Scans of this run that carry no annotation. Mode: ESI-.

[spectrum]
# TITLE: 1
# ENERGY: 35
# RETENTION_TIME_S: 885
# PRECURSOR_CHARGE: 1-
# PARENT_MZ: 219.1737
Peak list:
(219.1740,999)
(91.1667,17)

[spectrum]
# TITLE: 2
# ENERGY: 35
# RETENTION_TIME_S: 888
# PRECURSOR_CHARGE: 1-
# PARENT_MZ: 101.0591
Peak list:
(101.0591,999)
(56.9943,199)
(60.9916,141)
(74.9923,140)
(71.0121,49)
(59.0122,18)
(99.0406,16)
(50.0465,14)
(53.0261,13)

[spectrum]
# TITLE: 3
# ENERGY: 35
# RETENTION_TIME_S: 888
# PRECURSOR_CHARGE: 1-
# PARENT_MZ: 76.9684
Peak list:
(76.9684,999)
(58.9704,8)
(59.9657,6)

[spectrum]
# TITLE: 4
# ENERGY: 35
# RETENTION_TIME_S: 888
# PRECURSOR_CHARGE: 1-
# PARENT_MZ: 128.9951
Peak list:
(128.9953,999)
(58.9923,714)
(68.9942,695)
(85.0277,71)

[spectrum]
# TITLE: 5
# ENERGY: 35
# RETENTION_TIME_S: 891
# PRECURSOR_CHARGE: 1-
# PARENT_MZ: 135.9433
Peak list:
(109.9403,999)
(135.9434,581)
(91.9293,39)

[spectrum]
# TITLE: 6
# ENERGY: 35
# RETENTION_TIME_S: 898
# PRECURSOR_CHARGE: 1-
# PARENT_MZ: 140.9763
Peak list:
(74.9922,999)
(56.9943,280)
(122.9659,164)
(60.9915,67)

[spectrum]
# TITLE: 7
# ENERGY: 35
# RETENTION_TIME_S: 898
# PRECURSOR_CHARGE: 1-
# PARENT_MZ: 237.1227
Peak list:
(237.1234,999)
(193.1329,125)
(227.0540,42)
(220.1776,40)
(56.0017,36)
(69.9935,31)

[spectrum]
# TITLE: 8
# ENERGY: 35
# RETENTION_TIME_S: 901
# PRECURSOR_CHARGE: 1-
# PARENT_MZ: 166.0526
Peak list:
(166.0526,999)
(79.9557,358)
(80.9635,25)

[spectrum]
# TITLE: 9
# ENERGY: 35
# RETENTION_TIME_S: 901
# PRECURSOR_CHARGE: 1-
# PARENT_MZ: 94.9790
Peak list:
(76.9684,999)
(94.9789,463)

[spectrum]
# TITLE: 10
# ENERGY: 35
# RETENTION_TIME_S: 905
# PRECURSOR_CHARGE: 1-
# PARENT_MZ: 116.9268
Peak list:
(116.9268,999)
(99.9241,224)
(73.0278,10)

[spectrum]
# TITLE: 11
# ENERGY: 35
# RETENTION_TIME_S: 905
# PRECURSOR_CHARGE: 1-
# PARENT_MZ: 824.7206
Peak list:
(612.7964,999)
(506.8254,412)
(261.7300,167)
(317.8593,166)
(356.9669,165)

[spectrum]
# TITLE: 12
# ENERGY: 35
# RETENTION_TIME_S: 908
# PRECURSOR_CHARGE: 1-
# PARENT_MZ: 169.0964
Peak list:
(169.0966,999)
(71.0121,56)
(125.0957,46)
(134.1744,44)
(103.0324,33)
(68.9039,27)

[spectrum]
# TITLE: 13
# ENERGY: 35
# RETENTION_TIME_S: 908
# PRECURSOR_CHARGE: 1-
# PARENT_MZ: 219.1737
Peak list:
(219.1740,999)
(109.9873,11)
(130.0645,10)
(120.0275,9)

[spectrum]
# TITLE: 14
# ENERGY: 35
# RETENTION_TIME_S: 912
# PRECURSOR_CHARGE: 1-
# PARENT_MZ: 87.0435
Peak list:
(87.0435,999)
(64.8966,41)
(84.1146,40)

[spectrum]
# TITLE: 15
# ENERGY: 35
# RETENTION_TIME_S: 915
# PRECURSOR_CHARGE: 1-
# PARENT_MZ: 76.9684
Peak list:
(76.9684,999)
(58.9703,11)

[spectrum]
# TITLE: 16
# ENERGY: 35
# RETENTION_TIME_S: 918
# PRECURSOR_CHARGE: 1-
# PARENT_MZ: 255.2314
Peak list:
(255.2314,999)
(160.8197,20)
(60.9111,17)
(246.1919,16)
(98.1280,16)
(57.9190,14)

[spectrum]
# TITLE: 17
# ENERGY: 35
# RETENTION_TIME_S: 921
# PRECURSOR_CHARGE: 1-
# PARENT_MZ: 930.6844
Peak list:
(718.7585,999)
(612.7926,664)
(206.9481,339)
(824.7180,330)
(188.9371,285)
(665.7786,214)
(400.8635,172)
(720.8026,100)
(84.9452,95)
(71.0540,85)

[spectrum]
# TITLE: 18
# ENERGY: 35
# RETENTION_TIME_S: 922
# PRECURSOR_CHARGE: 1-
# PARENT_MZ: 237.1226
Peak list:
(237.1233,999)
(193.1328,186)
(121.8896,51)
(209.0402,50)

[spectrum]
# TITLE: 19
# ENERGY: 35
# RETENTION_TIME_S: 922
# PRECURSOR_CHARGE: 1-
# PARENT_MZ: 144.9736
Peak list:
(56.9943,999)
(100.9840,270)
(60.9914,125)
(99.0413,78)
(127.0496,67)
(101.0591,46)
(83.1108,34)

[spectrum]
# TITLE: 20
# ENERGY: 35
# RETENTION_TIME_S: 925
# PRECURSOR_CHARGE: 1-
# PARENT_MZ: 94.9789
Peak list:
(76.9684,999)
(94.9790,472)

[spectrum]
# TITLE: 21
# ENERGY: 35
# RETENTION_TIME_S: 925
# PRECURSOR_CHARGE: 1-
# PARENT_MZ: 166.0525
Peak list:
(166.0526,999)
(79.9557,340)
(80.9636,25)
(60.0074,10)

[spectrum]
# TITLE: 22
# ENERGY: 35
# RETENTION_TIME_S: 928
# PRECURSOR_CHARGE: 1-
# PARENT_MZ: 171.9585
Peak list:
(65.9946,999)
(147.1241,69)
(51.0163,55)

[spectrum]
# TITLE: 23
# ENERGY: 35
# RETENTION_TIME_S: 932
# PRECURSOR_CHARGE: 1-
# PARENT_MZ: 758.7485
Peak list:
(612.7935,999)
(506.8301,731)
(400.8651,170)
(718.7498,126)
(640.1294,46)
(202.0688,46)
(70.9284,39)

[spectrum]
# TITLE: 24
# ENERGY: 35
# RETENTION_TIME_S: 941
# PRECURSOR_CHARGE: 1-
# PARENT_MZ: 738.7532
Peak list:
(188.9376,999)
(400.8657,781)
(559.8118,394)
(294.9027,386)
(612.7918,369)
(506.8246,202)
(161.8510,189)
(676.2248,180)
(196.2491,176)
(536.7242,169)
(165.0118,162)
(64.9878,129)

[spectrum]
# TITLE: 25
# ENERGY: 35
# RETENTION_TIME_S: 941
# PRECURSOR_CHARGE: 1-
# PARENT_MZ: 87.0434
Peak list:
(87.0435,999)
(50.7226,50)
(74.0068,45)

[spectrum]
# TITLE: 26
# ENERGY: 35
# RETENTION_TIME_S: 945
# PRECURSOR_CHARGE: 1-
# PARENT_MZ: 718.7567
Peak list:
(188.9377,999)
(400.8659,969)
(506.8287,820)
(294.9029,350)
(612.7916,350)
(206.9483,254)
(312.9138,140)
(56.9941,103)
(361.3890,81)
(114.9629,76)
(356.8998,74)
(343.3566,67)
(157.0838,67)
(673.4683,66)
(59.9836,66)
(164.0515,65)
(277.7769,63)
(139.8699,62)
(464.0594,62)
(118.0408,58)
(62.9926,52)

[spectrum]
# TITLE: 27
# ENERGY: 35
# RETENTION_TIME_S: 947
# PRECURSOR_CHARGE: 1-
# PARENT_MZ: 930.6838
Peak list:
(718.7570,999)
(612.7924,554)
(188.9375,423)
(824.7152,261)
(206.9477,190)
(400.8655,140)
(749.2037,100)
(570.6987,98)
(96.0758,86)
(150.0572,84)

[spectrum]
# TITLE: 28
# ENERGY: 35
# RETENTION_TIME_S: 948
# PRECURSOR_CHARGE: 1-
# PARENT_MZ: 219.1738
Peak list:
(219.1740,999)
(165.8022,11)
(109.9315,11)
(150.9181,10)
(88.0874,9)

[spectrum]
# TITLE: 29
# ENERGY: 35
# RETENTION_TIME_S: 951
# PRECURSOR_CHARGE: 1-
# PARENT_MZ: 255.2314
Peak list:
(255.2316,999)
(134.9413,18)
(150.0737,17)
(108.9830,16)
(128.9556,15)
(145.0790,15)

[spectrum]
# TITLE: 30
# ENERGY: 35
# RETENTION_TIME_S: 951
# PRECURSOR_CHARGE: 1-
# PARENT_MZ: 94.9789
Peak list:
(76.9684,999)
(94.9790,470)

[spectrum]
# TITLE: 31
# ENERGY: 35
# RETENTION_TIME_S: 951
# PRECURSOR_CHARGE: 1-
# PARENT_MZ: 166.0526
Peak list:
(166.0527,999)
(79.9557,357)
(80.9635,29)

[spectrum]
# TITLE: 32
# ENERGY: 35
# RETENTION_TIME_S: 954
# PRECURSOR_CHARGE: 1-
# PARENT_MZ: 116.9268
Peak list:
(116.9268,999)
(60.9916,223)
(99.9241,215)
(72.9681,104)
(73.0278,11)

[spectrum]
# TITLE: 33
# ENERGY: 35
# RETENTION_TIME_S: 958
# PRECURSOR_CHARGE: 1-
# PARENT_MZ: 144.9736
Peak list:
(56.9943,999)
(100.9838,243)
(60.9916,213)
(99.0413,108)
(101.0589,84)
(114.9554,61)
(127.0494,46)
(57.0321,35)

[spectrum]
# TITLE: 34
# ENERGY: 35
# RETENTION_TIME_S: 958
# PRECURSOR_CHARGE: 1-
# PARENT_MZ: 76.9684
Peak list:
(76.9684,999)
(59.9657,7)

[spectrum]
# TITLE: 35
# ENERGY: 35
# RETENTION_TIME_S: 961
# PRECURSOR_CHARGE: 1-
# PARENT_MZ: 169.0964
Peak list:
(169.0967,999)
(71.0120,70)
(125.0951,40)
(157.0600,35)
(118.8572,35)
(63.0902,31)

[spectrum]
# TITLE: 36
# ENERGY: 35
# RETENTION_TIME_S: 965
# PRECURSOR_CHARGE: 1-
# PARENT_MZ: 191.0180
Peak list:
(111.0070,999)
(87.0073,541)
(85.0276,302)
(78.9572,157)
(140.8589,102)
(121.9341,93)
(65.0479,91)

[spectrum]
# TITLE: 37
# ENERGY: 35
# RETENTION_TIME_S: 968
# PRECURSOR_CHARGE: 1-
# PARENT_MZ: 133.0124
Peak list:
(115.0020,999)
(71.0122,460)
(133.0123,441)
(89.0227,78)
(72.9914,76)
(115.9186,45)
(91.9073,35)
(72.0531,33)

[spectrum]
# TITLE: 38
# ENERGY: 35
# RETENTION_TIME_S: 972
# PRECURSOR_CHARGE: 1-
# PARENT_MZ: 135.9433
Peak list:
(109.9404,999)
(135.9434,694)

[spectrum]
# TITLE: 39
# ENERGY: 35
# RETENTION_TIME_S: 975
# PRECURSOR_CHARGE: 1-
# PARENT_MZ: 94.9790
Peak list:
(76.9684,999)
(94.9790,442)

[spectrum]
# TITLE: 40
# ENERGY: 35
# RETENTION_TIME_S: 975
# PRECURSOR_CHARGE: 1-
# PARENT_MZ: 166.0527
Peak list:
(166.0526,999)
(79.9557,339)
(80.9634,31)

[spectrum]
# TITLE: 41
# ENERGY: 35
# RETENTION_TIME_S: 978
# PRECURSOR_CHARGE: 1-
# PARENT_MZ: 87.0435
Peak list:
(87.0436,999)
(75.4303,55)
(69.6086,52)
(67.5616,43)

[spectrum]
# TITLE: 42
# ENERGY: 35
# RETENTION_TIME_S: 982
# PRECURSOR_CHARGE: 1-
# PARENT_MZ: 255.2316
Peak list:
(255.2314,999)
(172.9161,40)
(130.0880,18)
(51.9657,14)
(50.9849,13)

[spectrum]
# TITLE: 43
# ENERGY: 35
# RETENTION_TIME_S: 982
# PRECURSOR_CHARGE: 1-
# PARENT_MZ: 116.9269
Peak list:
(116.9268,999)
(99.9241,218)
(60.9916,44)
(72.9682,17)
(73.0279,13)

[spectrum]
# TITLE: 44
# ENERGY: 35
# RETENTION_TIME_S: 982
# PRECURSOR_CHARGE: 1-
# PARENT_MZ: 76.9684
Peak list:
(76.9684,999)
(58.9703,12)

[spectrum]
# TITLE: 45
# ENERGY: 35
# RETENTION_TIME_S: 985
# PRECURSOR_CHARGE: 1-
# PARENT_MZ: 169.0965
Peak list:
(169.0968,999)
(71.0122,64)
(125.0952,57)
(159.0467,31)
(81.9510,29)

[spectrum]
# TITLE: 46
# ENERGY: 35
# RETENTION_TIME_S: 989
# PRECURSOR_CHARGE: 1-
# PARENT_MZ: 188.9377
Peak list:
(188.9376,999)
(56.9943,450)
(114.9631,388)
(59.9838,107)
(82.9734,54)
(99.0409,30)

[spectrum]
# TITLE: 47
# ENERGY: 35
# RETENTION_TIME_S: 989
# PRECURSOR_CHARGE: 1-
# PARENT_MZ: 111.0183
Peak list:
(111.0187,999)
(109.0885,208)

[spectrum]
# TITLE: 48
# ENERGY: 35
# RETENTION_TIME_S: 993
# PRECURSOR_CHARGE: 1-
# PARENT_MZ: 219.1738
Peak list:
(219.1739,999)
(165.4896,10)
(83.8951,10)
(129.0099,8)

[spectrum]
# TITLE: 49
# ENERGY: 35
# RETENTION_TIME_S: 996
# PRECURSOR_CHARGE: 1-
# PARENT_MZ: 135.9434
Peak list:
(109.9403,999)
(135.9433,639)

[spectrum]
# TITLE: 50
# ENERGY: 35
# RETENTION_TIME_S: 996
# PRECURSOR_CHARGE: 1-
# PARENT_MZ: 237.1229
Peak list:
(237.1232,999)
(193.1333,157)
(132.8581,35)
(124.0948,33)
(76.0134,32)

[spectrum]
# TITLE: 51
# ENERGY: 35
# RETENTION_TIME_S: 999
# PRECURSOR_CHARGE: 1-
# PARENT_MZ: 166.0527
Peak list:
(166.0526,999)
(79.9557,346)
(80.9636,25)

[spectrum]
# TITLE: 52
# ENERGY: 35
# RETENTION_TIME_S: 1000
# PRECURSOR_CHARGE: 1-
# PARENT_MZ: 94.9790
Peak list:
(76.9684,999)
(94.9790,461)

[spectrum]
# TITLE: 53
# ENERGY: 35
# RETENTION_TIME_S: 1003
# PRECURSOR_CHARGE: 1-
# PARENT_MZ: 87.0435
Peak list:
(87.0434,999)
(56.9440,49)
(62.8517,44)
(60.2323,43)

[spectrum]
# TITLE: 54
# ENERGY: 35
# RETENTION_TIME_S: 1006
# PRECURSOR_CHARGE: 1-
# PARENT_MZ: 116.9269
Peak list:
(116.9268,999)
(99.9242,207)
(73.0278,11)
(90.9697,7)

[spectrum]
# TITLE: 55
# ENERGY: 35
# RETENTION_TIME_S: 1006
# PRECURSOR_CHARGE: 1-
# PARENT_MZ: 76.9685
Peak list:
(76.9685,999)
(58.9703,19)

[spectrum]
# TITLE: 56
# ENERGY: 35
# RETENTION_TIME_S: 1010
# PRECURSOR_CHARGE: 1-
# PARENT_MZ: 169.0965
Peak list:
(169.0967,999)
(71.0122,79)
(125.0955,79)
(96.0848,39)
(92.9964,35)

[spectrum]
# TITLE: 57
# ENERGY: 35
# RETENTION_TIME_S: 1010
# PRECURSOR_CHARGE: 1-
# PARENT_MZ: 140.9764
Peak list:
(74.9923,999)
(56.9942,84)
(60.9914,55)
(122.9662,44)
(114.9635,30)
(117.0387,30)

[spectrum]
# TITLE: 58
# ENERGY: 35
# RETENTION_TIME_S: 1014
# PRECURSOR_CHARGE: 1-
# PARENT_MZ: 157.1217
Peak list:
(90.9697,999)
(157.1217,533)
(113.0592,93)
(133.0170,56)
(94.9915,55)
(74.9919,43)
(134.9714,37)

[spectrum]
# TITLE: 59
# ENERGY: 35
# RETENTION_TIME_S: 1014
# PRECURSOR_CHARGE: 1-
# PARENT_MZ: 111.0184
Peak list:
(111.0183,999)
(67.0173,160)
(74.9331,130)
(61.9868,123)

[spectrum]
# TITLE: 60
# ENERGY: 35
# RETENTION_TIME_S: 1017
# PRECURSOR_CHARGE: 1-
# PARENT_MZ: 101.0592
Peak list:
(101.0592,999)
(74.9923,213)
(56.9943,134)
(60.9915,75)
(71.0123,31)
(69.9066,18)

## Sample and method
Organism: Homo sapiens
Mass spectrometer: Thermo Q Exactive Orbitrap
Preparation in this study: Cells rinsed in ice-cold ammonium acetate, extracted with 80% methanol, dried, resuspended in water/acetonitrile; ZIC-pHILIC HILIC column, Q-Exactive, polarity switching, MS1 resolution 70,000.
Material: primary NK cells from blood
Treatment: IL-2 and IL-15 stimulation
Time: day 3
Title: Primary human and mouse NK cell metabolomics
Accession: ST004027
